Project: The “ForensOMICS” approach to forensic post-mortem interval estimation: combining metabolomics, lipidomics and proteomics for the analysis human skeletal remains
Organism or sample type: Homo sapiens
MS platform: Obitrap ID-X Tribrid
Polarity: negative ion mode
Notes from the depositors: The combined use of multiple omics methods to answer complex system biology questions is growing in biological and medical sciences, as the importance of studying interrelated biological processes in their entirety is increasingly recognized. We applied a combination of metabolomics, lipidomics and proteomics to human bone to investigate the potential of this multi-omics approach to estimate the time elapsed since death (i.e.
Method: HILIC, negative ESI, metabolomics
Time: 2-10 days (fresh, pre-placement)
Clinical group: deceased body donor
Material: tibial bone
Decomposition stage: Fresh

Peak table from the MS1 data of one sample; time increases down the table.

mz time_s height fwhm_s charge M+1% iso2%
472.220 102 4.8e4 5 - - -
390.198 102 4.6e4 5 - - -
722.345 102 4.5e4 7 - - -
519.255 102 4.5e4 7 - - -
409.207 102 4.3e4 9 - - -
405.174 102 4.3e4 7 - - -
376.146 102 4.2e4 3 - - -
487.304 102 4.0e4 3 - - -
455.262 102 3.9e4 7 - - -
402.198 102 3.8e4 7 - - -
467.191 102 3.7e4 7 - - -
803.068 103 1.0e5 5 1 51 -
518.282 103 1.0e5 4 - - -
369.176 103 9.2e4 12 - - -
456.244 103 8.3e4 7 - - -
399.186 103 8.0e4 7 - - -
506.987 103 7.7e4 5 - - -
376.182 103 7.4e4 2 - - -
354.233 103 7.3e4 7 - - -
557.292 103 7.1e4 8 - - -
514.322 103 5.3e4 5 - - -
466.228 103 5.2e4 9 - - -
456.970 103 5.1e4 4 - - -
580.305 103 5.1e4 9 - - -
361.237 103 4.3e4 11 - - -
491.212 103 4.1e4 4 - - -
487.250 103 4.0e4 5 - - -
397.170 103 3.6e4 11 - - -
461.237 103 3.5e4 5 - - -
562.955 104 1.4e5 5 - - -
475.269 104 9.0e4 6 - - -
534.281 104 8.3e4 5 - - -
535.018 104 8.1e4 6 - - -
396.223 104 6.3e4 8 - - -
458.260 104 5.7e4 10 - - -
414.234 104 5.1e4 10 - - -
555.351 104 4.8e4 11 - - -
482.260 104 4.6e4 8 - - -
451.229 104 4.4e4 14 - - -
534.316 104 4.1e4 4 - - -
496.238 104 4.0e4 4 - - -
449.273 104 1.1e5 9 - - -
412.218 104 9.7e4 9 - - -
382.208 104 8.0e4 8 - - -
385.207 104 7.6e4 9 - - -
373.207 104 7.1e4 9 - - -
519.277 104 6.9e4 5 - - -
359.192 104 6.7e4 7 - - -
387.273 104 6.2e4 11 - - -
468.244 104 6.0e4 11 - - -
438.234 104 5.5e4 13 - - -
608.302 104 4.6e4 5 - - -
499.288 104 4.3e4 6 - - -
548.297 104 4.2e4 3 - - -
431.227 104 3.4e4 6 - - -
450.197 104 3.3e4 5 - - -
429.233 104 3.2e4 8 - - -
506.288 105 9.5e4 4 1 50 -
440.249 105 6.4e4 10 - - -
401.202 105 6.2e4 11 - - -
523.287 105 5.8e4 8 - - -
472.239 105 5.5e4 9 - - -
538.295 105 4.3e4 5 - - -
651.345 105 4.2e4 7 - - -
605.355 105 3.9e4 5 - - -
354.029 105 3.7e4 4 - - -
459.006 105 3.3e4 3 - - -
577.322 105 3.1e4 3 - - -
426.234 105 1.1e5 9 - - -
472.276 105 9.1e4 5 - - -
371.192 105 8.6e4 9 - - -
415.217 105 7.2e4 9 - - -
554.291 105 6.7e4 14 - - -
474.273 105 6.4e4 5 - - -
398.239 105 5.5e4 6 - - -
426.270 105 5.3e4 4 - - -
452.250 105 5.2e4 8 - - -
356.231 105 5.1e4 6 - - -
551.281 105 5.0e4 7 - - -
412.255 105 4.7e4 9 - - -
489.322 105 4.6e4 6 - - -
504.243 105 4.5e4 2 - - -
594.322 105 4.3e4 9 - - -
368.229 105 4.3e4 4 - - -
614.350 105 4.2e4 5 - - -
551.316 105 4.1e4 3 - - -
466.265 105 4.1e4 6 - - -
366.213 105 3.7e4 6 - - -
403.218 105 3.5e4 5 - - -
428.249 105 3.4e4 6 - - -
549.301 105 3.4e4 3 - - -
420.282 106 1.2e5 8 - - -
355.197 106 1.2e5 6 - - -
353.181 106 1.0e5 8 - - -
444.244 106 7.1e4 11 - - -
525.302 106 7.0e4 6 - - -
388.219 106 6.6e4 9 - - -
397.207 106 6.5e4 11 - - -
653.359 106 5.6e4 11 - - -
566.964 106 5.1e4 14 - - -
487.287 106 5.1e4 6 - - -
564.330 106 5.0e4 4 - - -
486.255 106 5.0e4 6 - - -
411.222 106 4.9e4 6 - - -
612.951 106 4.8e4 8 - - -
480.244 106 4.7e4 6 - - -
402.234 106 4.5e4 4 - - -
583.345 106 4.0e4 11 - - -
441.233 106 4.0e4 7 - - -
410.239 106 3.9e4 7 - - -
427.196 106 3.2e4 4 - - -
369.213 107 1.1e5 10 - - -
470.260 107 9.1e4 6 - - -
383.228 107 7.8e4 9 - - -
367.197 107 7.5e4 9 - - -
444.281 107 6.5e4 4 - - -
637.088 107 5.4e4 6 - - -
611.310 107 5.1e4 9 - - -
413.238 107 4.6e4 9 - - -
430.265 107 4.1e4 6 - - -
437.215 107 6.5e4 14 - - -
399.222 107 6.2e4 9 - - -
381.212 107 6.0e4 10 - - -
387.223 107 4.1e4 8 - - -
401.239 107 4.0e4 7 - - -
423.235 107 3.5e4 9 - - -
396.259 107 3.4e4 8 - - -
501.113 108 1.1e5 7 1 37 -
435.200 108 8.1e4 9 - - -
415.254 108 7.5e4 9 - - -
499.237 108 6.0e4 7 - - -
434.130 108 4.5e4 3 - - -
527.318 108 3.8e4 8 - - -
463.325 108 1.2e5 12 1 36 -
454.265 108 6.5e4 9 - - -
427.254 108 6.3e4 6 - - -
582.320 108 5.1e4 7 - - -
705.075 108 4.9e4 6 - - -
652.107 108 4.7e4 6 - - -
662.948 108 4.6e4 6 - - -
515.181 108 4.6e4 9 - - -
718.369 108 4.0e4 6 - - -
493.276 108 3.9e4 12 - - -
536.302 108 3.8e4 5 - - -
377.002 108 3.6e4 6 - - -
371.228 108 3.2e4 8 - - -
397.244 109 1.3e5 7 - - -
559.022 109 1.1e5 6 - - -
643.441 109 8.7e4 6 1 61 -
401.121 109 8.6e4 5 - - -
375.273 109 7.8e4 10 - - -
637.358 109 7.1e4 7 - - -
552.310 109 6.6e4 6 - - -
369.249 109 6.4e4 6 - - -
596.336 109 6.2e4 6 - - -
792.857 109 6.0e4 8 - - -
419.205 109 5.7e4 5 - - -
442.265 109 5.3e4 8 - - -
489.267 109 5.2e4 3 - - -
554.325 109 5.0e4 5 - - -
558.999 109 4.8e4 7 - - -
377.159 109 4.4e4 11 - - -
923.052 109 4.2e4 5 - - -
449.212 109 3.9e4 6 - - -
441.124 109 3.9e4 3 - - -
500.307 109 3.9e4 9 - - -
468.281 109 3.8e4 5 - - -
786.840 109 3.6e4 6 - - -
611.381 109 3.6e4 6 - - -
539.318 109 3.5e4 4 - - -
757.527 109 3.5e4 6 - - -
576.970 109 3.4e4 3 - - -
385.185 109 3.3e4 10 - - -
586.362 109 3.3e4 6 - - -
496.274 109 3.3e4 8 - - -
631.308 109 3.2e4 3 - - -
433.126 109 1.4e5 7 - - -
400.907 109 1.2e5 8 - - -
489.212 109 8.1e4 5 - - -
443.249 109 7.0e4 6 - - -
855.065 109 6.2e4 7 - - -
537.341 109 5.6e4 11 - - -
513.341 109 4.6e4 12 - - -
395.205 109 4.0e4 9 - - -
526.865 109 3.7e4 12 - - -
540.308 109 3.7e4 3 - - -
379.209 110 1.7e5 8 1 29 -
440.996 110 9.4e4 8 - - -
539.357 110 8.0e4 18 1 47 -
569.100 110 7.6e4 7 - - -
469.108 110 6.4e4 7 - - -
395.228 110 5.4e4 9 - - -
385.244 110 5.3e4 7 - - -
537.095 110 5.1e4 6 - - -
363.252 110 4.6e4 14 - - -
785.353 110 4.3e4 5 - - -
377.194 110 4.2e4 11 - - -
599.090 110 3.9e4 8 - - -
594.851 110 3.8e4 5 - - -
405.225 110 3.6e4 22 - - -
